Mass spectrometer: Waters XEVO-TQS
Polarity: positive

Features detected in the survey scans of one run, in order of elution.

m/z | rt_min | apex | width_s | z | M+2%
298.710 | 4.95 | 1.5e7 | 4 | - | -
299.153 | 4.95 | 1.4e7 | 4 | - | -
298.900 | 4.95 | 1.4e7 | 4 | - | -
298.647 | 4.95 | 1.4e7 | 4 | - | -
298.520 | 4.95 | 1.2e7 | 4 | - | -
299.343 | 4.95 | 1.2e7 | 4 | - | -
298.584 | 4.95 | 1.1e7 | 4 | - | -
154.367 | 4.95 | 4.7e6 | 103 | - | -
315.156 | 4.95 | 4.4e6 | 4 | - | -
278.849 | 4.95 | 3.5e6 | 15 | - | -
143.804 | 4.95 | 3.1e6 | 22 | - | -
187.195 | 4.97 | 4.7e6 | 21 | - | -
139.187 | 4.97 | 4.0e6 | 33 | - | -
139.250 | 4.97 | 3.0e6 | 11 | - | -
270.816 | 4.97 | 2.3e6 | 14 | - | -
140.325 | 4.97 | 2.3e6 | 7 | - | -
138.364 | 4.99 | 3.6e6 | 94 | - | -
110.153 | 4.99 | 3.3e6 | 10 | - | -
144.057 | 4.99 | 3.2e6 | 46 | - | -
142.855 | 4.99 | 3.2e6 | 31 | - | -
110.280 | 4.99 | 2.8e6 | 10 | - | -
183.274 | 4.99 | 2.6e6 | 12 | - | -
97.946 | 5.01 | 5.7e6 | 23 | - | -
81.879 | 5.01 | 4.8e6 | 36 | - | -
186.436 | 5.02 | 3.3e6 | 13 | - | -
157.214 | 5.02 | 2.8e6 | 21 | - | -
257.786 | 5.02 | 2.7e6 | 9 | - | -
238.557 | 5.02 | 2.6e6 | 4 | - | -
142.476 | 5.02 | 2.6e6 | 10 | - | -
256.963 | 5.04 | 1.9e7 | 7 | - | -
256.837 | 5.04 | 1.9e7 | 7 | - | -
256.710 | 5.04 | 1.9e7 | 8 | - | -
256.900 | 5.04 | 1.9e7 | 11 | - | -
256.774 | 5.04 | 1.8e7 | 8 | - | -
257.153 | 5.04 | 1.8e7 | 9 | - | -
257.090 | 5.04 | 1.8e7 | 13 | - | -
257.027 | 5.04 | 1.8e7 | 13 | - | -
256.584 | 5.04 | 1.7e7 | 8 | - | -
256.647 | 5.04 | 1.7e7 | 12 | - | -
257.280 | 5.04 | 1.6e7 | 13 | - | -
257.216 | 5.04 | 1.5e7 | 14 | - | -
256.521 | 5.04 | 1.5e7 | 8 | - | -
257.343 | 5.04 | 1.1e7 | 14 | - | -
256.457 | 5.04 | 7.8e6 | 13 | - | -
228.816 | 5.04 | 5.4e6 | 28 | - | -
257.533 | 5.04 | 5.2e6 | 14 | - | -
142.982 | 5.04 | 4.2e6 | 71 | - | -
257.849 | 5.04 | 3.9e6 | 11 | - | -
143.171 | 5.04 | 3.7e6 | 88 | - | -
81.437 | 5.06 | 1.5e7 | 26 | - | -
257.406 | 5.06 | 9.4e6 | 11 | - | -
81.816 | 5.06 | 7.6e6 | 13 | - | -
208.385 | 5.06 | 4.9e6 | 63 | - | -
254.939 | 5.06 | 3.8e6 | 16 | - | -
215.280 | 5.06 | 3.8e6 | 29 | - | -
258.102 | 5.06 | 3.2e6 | 9 | - | -
249.879 | 5.06 | 3.1e6 | 10 | - | -
217.051 | 5.06 | 2.8e6 | 9 | - | -
60.120 | 5.06 | 2.5e6 | 11 | - | -
157.150 | 5.06 | 2.4e6 | 7 | - | -
298.900 | 5.08 | 1.3e7 | 4 | - | -
298.584 | 5.08 | 1.3e7 | 3 | - | -
299.153 | 5.08 | 1.1e7 | 3 | - | -
81.247 | 5.08 | 1.1e7 | 80 | - | -
298.710 | 5.08 | 1.0e7 | 3 | - | -
298.520 | 5.08 | 8.4e6 | 7 | - | -
299.090 | 5.08 | 8.2e6 | 5 | - | -
299.279 | 5.08 | 6.9e6 | 4 | - | -
138.934 | 5.08 | 5.1e6 | 110 | - | -
137.352 | 5.08 | 4.8e6 | 24 | - | -
254.496 | 5.08 | 4.6e6 | 10 | - | -
254.813 | 5.08 | 4.1e6 | 13 | - | -
255.066 | 5.08 | 4.0e6 | 13 | - | -
254.686 | 5.08 | 3.9e6 | 14 | - | -
144.436 | 5.08 | 3.8e6 | 26 | - | -
143.741 | 5.08 | 3.6e6 | 12 | - | -
258.355 | 5.08 | 3.1e6 | 5 | - | -
257.912 | 5.08 | 3.0e6 | 8 | - | -
235.141 | 5.08 | 2.4e6 | 8 | - | -
130.647 | 5.10 | 9.3e6 | 7 | - | -
254.749 | 5.10 | 5.5e6 | 15 | - | -
255.192 | 5.10 | 3.6e6 | 12 | - | -
59.867 | 5.10 | 3.4e6 | 26 | - | -
88.900 | 5.10 | 3.2e6 | 7 | - | -
157.720 | 5.10 | 3.1e6 | 10 | - | -
98.262 | 5.10 | 3.1e6 | 10 | - | -
91.557 | 5.10 | 2.8e6 | 9 | - | -
138.744 | 5.11 | 5.1e6 | 47 | - | -
255.002 | 5.11 | 3.5e6 | 21 | - | -
255.129 | 5.11 | 3.4e6 | 13 | - | -
156.581 | 5.11 | 3.4e6 | 12 | - | -
186.500 | 5.11 | 3.2e6 | 32 | - | -
156.455 | 5.11 | 3.2e6 | 9 | - | -
271.069 | 5.11 | 2.9e6 | 10 | - | -
81.690 | 5.13 | 9.6e6 | 152 | - | -
257.469 | 5.13 | 5.2e6 | 13 | - | -
118.313 | 5.13 | 4.5e6 | 38 | - | -
111.292 | 5.13 | 4.3e6 | 22 | - | -
91.684 | 5.13 | 3.5e6 | 19 | - | -
155.949 | 5.13 | 3.2e6 | 8 | - | -
234.951 | 5.13 | 2.8e6 | 9 | - | -
216.988 | 5.13 | 2.8e6 | 12 | - | -
139.250 | 5.13 | 2.6e6 | 5 | - | -
157.024 | 5.15 | 4.2e6 | 126 | - | -
110.280 | 5.15 | 3.7e6 | 12 | - | -
200.858 | 5.15 | 3.0e6 | 17 | - | -
142.665 | 5.15 | 3.0e6 | 10 | - | -
101.614 | 5.15 | 2.9e6 | 10 | - | -
109.837 | 5.15 | 2.9e6 | 17 | - | -
100.982 | 5.15 | 2.6e6 | 9 | - | -
81.500 | 5.17 | 1.4e7 | 28 | - | -
138.870 | 5.17 | 5.6e6 | 103 | - | -
254.876 | 5.17 | 5.4e6 | 13 | - | -
101.804 | 5.17 | 5.4e6 | 25 | - | -
199.783 | 5.17 | 3.4e6 | 34 | - | -
109.584 | 5.17 | 3.3e6 | 13 | - | -
201.111 | 5.17 | 2.9e6 | 16 | - | -
156.961 | 5.19 | 4.1e6 | 78 | - | -
110.533 | 5.19 | 3.7e6 | 8 | - | -
166.638 | 5.21 | 4.2e6 | 47 | - | -
59.994 | 5.21 | 3.9e6 | 24 | - | -
142.539 | 5.21 | 3.1e6 | 15 | - | -
143.994 | 5.21 | 3.1e6 | 17 | - | -
286.629 | 5.21 | 3.0e6 | 10 | - | -
278.722 | 5.21 | 2.8e6 | 20 | - | -
110.153 | 5.22 | 4.2e6 | 25 | - | -
182.641 | 5.22 | 4.2e6 | 37 | - | -
110.090 | 5.22 | 4.1e6 | 19 | - | -
157.087 | 5.22 | 3.5e6 | 9 | - | -
112.051 | 5.22 | 3.5e6 | 17 | - | -
239.063 | 5.22 | 3.2e6 | 11 | - | -
199.150 | 5.22 | 2.5e6 | 10 | - | -
138.364 | 5.24 | 5.2e6 | 35 | - | -
102.057 | 5.24 | 5.1e6 | 36 | - | -
186.626 | 5.24 | 3.9e6 | 10 | - | -
156.518 | 5.24 | 3.7e6 | 25 | - | -
91.178 | 5.24 | 3.7e6 | 16 | - | -
239.126 | 5.24 | 3.4e6 | 20 | - | -
217.177 | 5.24 | 2.8e6 | 16 | - | -
273.472 | 5.24 | 2.7e6 | 10 | - | -
270.626 | 5.24 | 2.4e6 | 12 | - | -
89.343 | 5.26 | 9.3e6 | 86 | - | -
89.786 | 5.26 | 6.6e6 | 13 | - | -
126.283 | 5.26 | 5.1e6 | 15 | - | -
228.689 | 5.26 | 4.3e6 | 8 | - | -
229.132 | 5.26 | 4.2e6 | 33 | - | -
142.792 | 5.26 | 3.8e6 | 42 | - | -
176.822 | 5.26 | 3.1e6 | 5 | - | -
110.912 | 5.28 | 5.4e6 | 36 | - | -
208.448 | 5.28 | 5.0e6 | 106 | - | -
113.379 | 5.28 | 3.4e6 | 36 | - | -
117.554 | 5.28 | 3.2e6 | 14 | - | -
81.184 | 5.30 | 1.1e7 | 87 | - | -
171.192 | 5.30 | 4.2e6 | 14 | - | -
279.102 | 5.30 | 4.2e6 | 17 | - | -
213.003 | 5.30 | 4.1e6 | 12 | - | -
279.039 | 5.30 | 3.9e6 | 44 | - | -
171.003 | 5.30 | 3.7e6 | 12 | - | -
200.162 | 5.30 | 3.4e6 | 13 | - | -
278.849 | 5.30 | 3.2e6 | 8 | - | -
249.816 | 5.30 | 2.9e6 | 11 | - | -
81.753 | 5.31 | 9.6e6 | 26 | - | -
90.102 | 5.31 | 8.0e6 | 74 | - | -
102.310 | 5.31 | 5.1e6 | 27 | - | -
171.319 | 5.31 | 4.7e6 | 21 | - | -
212.876 | 5.31 | 4.4e6 | 13 | - | -
91.051 | 5.31 | 4.3e6 | 51 | - | -
170.813 | 5.31 | 4.1e6 | 14 | - | -
170.686 | 5.31 | 3.9e6 | 8 | - | -
90.861 | 5.31 | 3.8e6 | 12 | - | -
278.786 | 5.31 | 2.9e6 | 10 | - | -
208.828 | 5.33 | 6.8e6 | 13 | - | -
182.451 | 5.33 | 5.1e6 | 25 | - | -
142.665 | 5.33 | 4.6e6 | 28 | - | -
59.931 | 5.33 | 3.9e6 | 36 | - | -
111.861 | 5.33 | 3.5e6 | 7 | - | -
200.921 | 5.33 | 3.1e6 | 23 | - | -
171.382 | 5.35 | 5.9e6 | 38 | - | -
214.837 | 5.35 | 5.1e6 | 26 | - | -
118.313 | 5.35 | 5.1e6 | 11 | - | -
213.129 | 5.35 | 4.7e6 | 12 | - | -
81.879 | 5.35 | 4.4e6 | 5 | - | -
90.988 | 5.35 | 4.2e6 | 20 | - | -
229.259 | 5.35 | 4.1e6 | 12 | - | -
213.192 | 5.35 | 3.8e6 | 12 | - | -
156.708 | 5.35 | 3.7e6 | 34 | - | -
278.596 | 5.35 | 3.1e6 | 9 | - | -
330.843 | 5.37 | 8.8e6 | 12 | - | -
330.653 | 5.37 | 8.5e6 | 11 | - | -
160.819 | 5.37 | 4.2e6 | 11 | - | -
212.939 | 5.37 | 4.0e6 | 16 | - | -
166.448 | 5.37 | 3.5e6 | 8 | - | -
212.813 | 5.37 | 3.4e6 | 10 | - | -
200.099 | 5.37 | 3.2e6 | 20 | - | -
55.503 | 5.39 | 8.1e6 | 83 | - | -
130.964 | 5.39 | 7.4e6 | 48 | - | -
167.081 | 5.39 | 6.0e6 | 52 | - | -
213.066 | 5.39 | 5.4e6 | 12 | - | -
166.955 | 5.39 | 5.2e6 | 48 | - | -
182.578 | 5.39 | 4.7e6 | 79 | - | -
